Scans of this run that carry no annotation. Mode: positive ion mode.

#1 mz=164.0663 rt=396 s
+ ≤ 5 %: 121.9579
++ 5–25 %: 82.0137 105.0334 115.0865 123.0402 141.0508 149.0121
+++ 25–60 %: 118.0349
++++ > 60 %: 100.0242

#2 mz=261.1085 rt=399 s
++ 5–25 %: 57.0704 90.9764 117.8832 173.0240 201.0710
+++ 25–60 %: 113.0709
++++ > 60 %: 261.1070

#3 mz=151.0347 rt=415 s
++ 5–25 %: 78.9991 96.0205 100.0242 105.0257 110.0198 113.9637 115.9640 117.0613 118.0348 119.0366 131.9744 133.9746 138.9802
+++ 25–60 %: 87.0041 88.0042 97.0095 108.0562 113.0709 128.0191
++++ > 60 %: 111.0202 119.0635

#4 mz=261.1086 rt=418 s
++ 5–25 %: 76.9398 86.0366 90.9763 113.0709 116.0702 173.0231
++++ > 60 %: 261.1060

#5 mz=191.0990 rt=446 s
+ ≤ 5 %: 141.9597 149.9303
++ 5–25 %: 108.9039 126.9719 128.0191 140.9509 149.0237 167.9631
+++ 25–60 %: 149.9524
++++ > 60 %: 105.9628

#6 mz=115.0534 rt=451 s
++ 5–25 %: 56.0498
++++ > 60 %: 58.0654 87.0916

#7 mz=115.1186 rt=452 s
++ 5–25 %: 56.0498
++++ > 60 %: 58.0654 87.0916

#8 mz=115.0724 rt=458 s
++ 5–25 %: 56.0498
++++ > 60 %: 58.0654 87.0916

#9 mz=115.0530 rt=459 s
++ 5–25 %: 56.0498
++++ > 60 %: 58.0654 87.0916

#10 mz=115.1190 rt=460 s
++ 5–25 %: 56.0498
++++ > 60 %: 58.0654 87.0916

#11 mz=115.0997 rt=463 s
++ 5–25 %: 56.0498
++++ > 60 %: 58.0654 87.0916

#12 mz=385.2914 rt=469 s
+++ 25–60 %: 344.2244
++++ > 60 %: 343.2213 385.2932

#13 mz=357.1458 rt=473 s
++ 5–25 %: 56.9028 98.9827 219.1724 236.2136 245.0785 251.8655 262.9026 302.9363 304.9529 307.9692 315.1564 357.1444
+++ 25–60 %: 292.9124 309.9008 310.8995
++++ > 60 %: 113.0710

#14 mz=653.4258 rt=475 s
++ 5–25 %: 82.8658 84.9009 164.1172 170.9953 177.2076 187.0263 189.0054 203.0211 257.0672 284.0915 297.0998 299.1167 326.0668 343.2211 371.1880 396.2054 579.6815
+++ 25–60 %: 289.0948 355.1491
++++ > 60 %: 215.0567 271.0837 373.1868

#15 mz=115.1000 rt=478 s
++ 5–25 %: 56.0498
++++ > 60 %: 58.0654 87.0916

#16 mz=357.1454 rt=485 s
++ 5–25 %: 126.8695 163.9674 239.8853 244.8922 304.9507
+++ 25–60 %: 262.9035 292.9116 310.9012
++++ > 60 %: 113.0708

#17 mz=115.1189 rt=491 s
++ 5–25 %: 56.0498
++++ > 60 %: 58.0654 87.0916

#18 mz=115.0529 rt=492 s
++ 5–25 %: 56.0498
++++ > 60 %: 58.0654 87.0916

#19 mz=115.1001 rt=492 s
++ 5–25 %: 56.0498
++++ > 60 %: 58.0654 87.0916

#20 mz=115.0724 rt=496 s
++ 5–25 %: 56.0498
++++ > 60 %: 58.0654 87.0916

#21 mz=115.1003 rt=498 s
++ 5–25 %: 56.0498
++++ > 60 %: 58.0654 87.0917

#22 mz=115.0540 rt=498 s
++ 5–25 %: 56.0498
++++ > 60 %: 58.0654 87.0916

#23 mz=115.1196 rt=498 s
++ 5–25 %: 56.0498
++++ > 60 %: 58.0654 87.0916

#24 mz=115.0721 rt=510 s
++ 5–25 %: 56.0497
++++ > 60 %: 58.0653 87.0916

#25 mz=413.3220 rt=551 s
+ ≤ 5 %: 79.9918 207.8017 237.9500 273.2354 400.3889
++ 5–25 %: 371.1608 372.1658
++++ > 60 %: 413.3235

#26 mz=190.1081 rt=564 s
+ ≤ 5 %: 175.0732
++ 5–25 %: 67.0293 80.0498 108.0558 108.9044 149.9305 163.0979
+++ 25–60 %: 107.0602 107.9667 148.0871
++++ > 60 %: 149.0818 190.1071

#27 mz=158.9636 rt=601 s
++ 5–25 %: 132.0558
++++ > 60 %: 90.9766

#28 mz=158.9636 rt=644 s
+ ≤ 5 %: 66.0340
++ 5–25 %: 118.0398
++++ > 60 %: 90.9765

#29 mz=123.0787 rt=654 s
+ ≤ 5 %: 123.0800
++ 5–25 %: 81.0447
++++ > 60 %: 82.0525

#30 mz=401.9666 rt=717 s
+ ≤ 5 %: 212.0484
++ 5–25 %: 113.0709 171.0214 187.0163 189.0321 205.0273 256.0374 264.8728 282.8829
+++ 25–60 %: 233.0217
++++ > 60 %: 215.0111

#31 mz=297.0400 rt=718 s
++ 5–25 %: 205.0267 212.0476 228.0195 256.0374 274.0245
+++ 25–60 %: 171.0213 187.0162 189.0318 233.0215
++++ > 60 %: 113.0708 215.0110

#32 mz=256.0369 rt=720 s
+ ≤ 5 %: 85.0761 256.0378
++ 5–25 %: 170.0247 205.0269 212.0477
+++ 25–60 %: 189.0319 215.0111 233.0217
++++ > 60 %: 113.0709 171.0214 187.0163

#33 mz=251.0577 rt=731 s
+ ≤ 5 %: 84.9598 204.8816 227.9440 228.0195
++ 5–25 %: 137.0683 173.0005 186.9276 191.0116 203.8810 204.9285 226.8974 227.8969
++++ > 60 %: 113.0709

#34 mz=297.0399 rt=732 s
+ ≤ 5 %: 170.0247 173.0773 219.0822 251.0355
++ 5–25 %: 189.0320 205.0267 212.0476 214.9765 224.0878 229.0271 230.0349 232.9270 232.9857 256.0378
+++ 25–60 %: 171.0214 187.0163 201.0718 228.0195 233.0215 274.0246
++++ > 60 %: 113.0709 215.0110

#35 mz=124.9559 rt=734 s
++ 5–25 %: 72.0090 83.0602 83.9298 99.0249 102.0219
+++ 25–60 %: 60.9579
++++ > 60 %: 81.0143 90.0196

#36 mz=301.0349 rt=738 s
+ ≤ 5 %: 170.9849 253.8806
++ 5–25 %: 187.0170 202.0037 208.0141 214.0036 235.8699 260.0088
+++ 25–60 %: 114.0788 188.0241
++++ > 60 %: 113.0709

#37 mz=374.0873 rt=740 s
+ ≤ 5 %: 309.8734
++ 5–25 %: 170.9847 202.0039 205.0273 208.0144 214.0035 253.8807 279.8954
+++ 25–60 %: 114.0791 187.0160 188.0245
++++ > 60 %: 113.0709 260.0090

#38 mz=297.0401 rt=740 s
+ ≤ 5 %: 115.0866 173.0773 183.0618
++ 5–25 %: 205.0272 212.0473 213.8884 214.9759 229.0273 230.0359 231.8990 232.8995 232.9861 256.0376 274.0247
+++ 25–60 %: 171.0214 187.0163 189.0319 201.0719 228.0195 233.0215
++++ > 60 %: 113.0709 215.0110

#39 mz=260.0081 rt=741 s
+ ≤ 5 %: 177.0070
++ 5–25 %: 155.9744 173.0005 173.0233 188.0244 191.0118 225.8861
+++ 25–60 %: 114.0789
++++ > 60 %: 113.0709

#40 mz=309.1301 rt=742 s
+ ≤ 5 %: 115.0867 155.9751 203.8962 222.9052 225.9109 228.0196 239.9172 263.9426
++ 5–25 %: 113.0708 202.8950 238.9164 243.9223 246.0302
+++ 25–60 %: 221.9060
++++ > 60 %: 220.9059 309.1305

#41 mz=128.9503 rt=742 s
+ ≤ 5 %: 84.0151 108.0227
++ 5–25 %: 88.0757 95.0115 97.0155 122.0193
+++ 25–60 %: 94.0120 111.9683
++++ > 60 %: 85.0068 86.0063

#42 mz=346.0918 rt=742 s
+ ≤ 5 %: 250.0246
++ 5–25 %: 188.0241 208.8825 214.0031 226.8928
++++ > 60 %: 113.0709 232.0140

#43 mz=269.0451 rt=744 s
++ 5–25 %: 183.0112 228.0191 228.0427
+++ 25–60 %: 113.0709 205.0269
++++ > 60 %: 187.0164

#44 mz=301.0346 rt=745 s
+ ≤ 5 %: 170.9851 205.0271 214.0035 254.8875
++ 5–25 %: 187.0163 202.0035 208.0142 253.8804 260.0089
+++ 25–60 %: 114.0788 188.0242
++++ > 60 %: 113.0709

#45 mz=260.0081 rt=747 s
+ ≤ 5 %: 177.0069 191.0119 208.0140
++ 5–25 %: 114.0788 173.0010 187.0164 188.0239
++++ > 60 %: 113.0709

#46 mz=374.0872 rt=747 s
++ 5–25 %: 114.0788 200.0249 202.0044 205.0270 208.0138 214.0028 215.0107 220.0147 248.0451 254.8861 279.8961 284.0937
+++ 25–60 %: 188.0241 253.8804
++++ > 60 %: 113.0709 187.0164 260.0088

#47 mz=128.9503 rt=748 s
+ ≤ 5 %: 97.0160
++ 5–25 %: 88.0757 94.0121 95.0116
+++ 25–60 %: 85.0068 111.9682
++++ > 60 %: 86.0063

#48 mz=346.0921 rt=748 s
+ ≤ 5 %: 208.8831 231.0543 253.8816
++ 5–25 %: 193.0764 208.0135 214.0032 226.8929 304.9529
+++ 25–60 %: 188.0240
++++ > 60 %: 113.0709 232.0141

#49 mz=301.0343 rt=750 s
+ ≤ 5 %: 170.9850 205.0272 214.0032
++ 5–25 %: 187.0163 197.8907 202.0035 208.0139 215.9011 236.8776 253.8804 254.8877 260.0089
+++ 25–60 %: 114.0788 188.0241
++++ > 60 %: 113.0709

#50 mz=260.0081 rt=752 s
+ ≤ 5 %: 115.9796 170.9849 177.0070
++ 5–25 %: 114.0788 173.0008 188.0243
++++ > 60 %: 113.0709

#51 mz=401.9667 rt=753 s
+ ≤ 5 %: 205.0271
++ 5–25 %: 113.0707 171.0211 187.0164 189.0318 256.0371 264.8719 282.8837 304.9514 308.8068
+++ 25–60 %: 233.0216
++++ > 60 %: 215.0111

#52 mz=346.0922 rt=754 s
+ ≤ 5 %: 276.8956
++ 5–25 %: 186.0092 188.0244 193.0762 208.0138 208.8828 214.0027 226.8932 231.0546 250.0240 260.9621 304.9521
+++ 25–60 %: 253.8796
++++ > 60 %: 113.0709 232.0142

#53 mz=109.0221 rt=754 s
+ ≤ 5 %: 50.9785
++ 5–25 %: 67.9659 77.0008 85.0073 96.0089 101.9157
++++ > 60 %: 86.0063 87.0041

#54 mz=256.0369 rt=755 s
+ ≤ 5 %: 172.9998
++ 5–25 %: 205.0267 212.0480
+++ 25–60 %: 187.0163 189.0319 215.0111 233.0217
++++ > 60 %: 113.0709 171.0214

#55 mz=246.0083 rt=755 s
+ ≤ 5 %: 222.9341
++ 5–25 %: 113.0708 128.9508 146.9612 186.0086 193.0031 194.9827 203.9038 204.0192 205.0560 222.0295 223.0661 246.0092
+++ 25–60 %: 176.9719 204.9827
++++ > 60 %: 222.9930

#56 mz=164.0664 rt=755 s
++ 5–25 %: 82.0137 105.0335 115.0866 121.9578 123.0403 141.0507 149.0120
+++ 25–60 %: 118.0349
++++ > 60 %: 100.0243

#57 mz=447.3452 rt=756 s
+ ≤ 5 %: 289.9264 305.9529
++ 5–25 %: 113.0708 253.8807 279.8956 307.9387 315.9435 322.9586 347.9699 349.9478 350.8199 382.8452
+++ 25–60 %: 304.9518
++++ > 60 %: 321.9543

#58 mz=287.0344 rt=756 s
++ 5–25 %: 246.0089
+++ 25–60 %: 204.9824
++++ > 60 %: 222.9930

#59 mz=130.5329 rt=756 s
++ 5–25 %: 77.9985 96.0090
+++ 25–60 %: 113.9634
++++ > 60 %: 87.0038

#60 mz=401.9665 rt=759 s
+ ≤ 5 %: 205.0269 308.8068
++ 5–25 %: 113.0709 171.0213 187.0163 189.0319 256.0376 264.8722 282.8830
++++ > 60 %: 215.0111 233.0217

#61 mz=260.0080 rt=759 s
+ ≤ 5 %: 187.0162 191.0118 208.0141
++ 5–25 %: 114.0788 173.0008 177.0072 188.0242
++++ > 60 %: 113.0709

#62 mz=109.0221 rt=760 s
++ 5–25 %: 71.0569 95.0115 96.0092
++++ > 60 %: 86.0063 87.0040

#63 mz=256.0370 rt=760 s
+ ≤ 5 %: 85.0759
++ 5–25 %: 205.0268 212.0478
+++ 25–60 %: 187.0163 189.0320 215.0111 233.0216
++++ > 60 %: 113.0709 171.0214

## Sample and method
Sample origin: Loxodonta africana
Instrument: Q Exactive
Preparation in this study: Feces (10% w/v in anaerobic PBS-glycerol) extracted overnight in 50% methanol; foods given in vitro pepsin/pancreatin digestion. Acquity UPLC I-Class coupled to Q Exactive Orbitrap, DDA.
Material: feces
Method: LC-MS/MS, Q Exactive, DDA
Extract: 50% methanol
Data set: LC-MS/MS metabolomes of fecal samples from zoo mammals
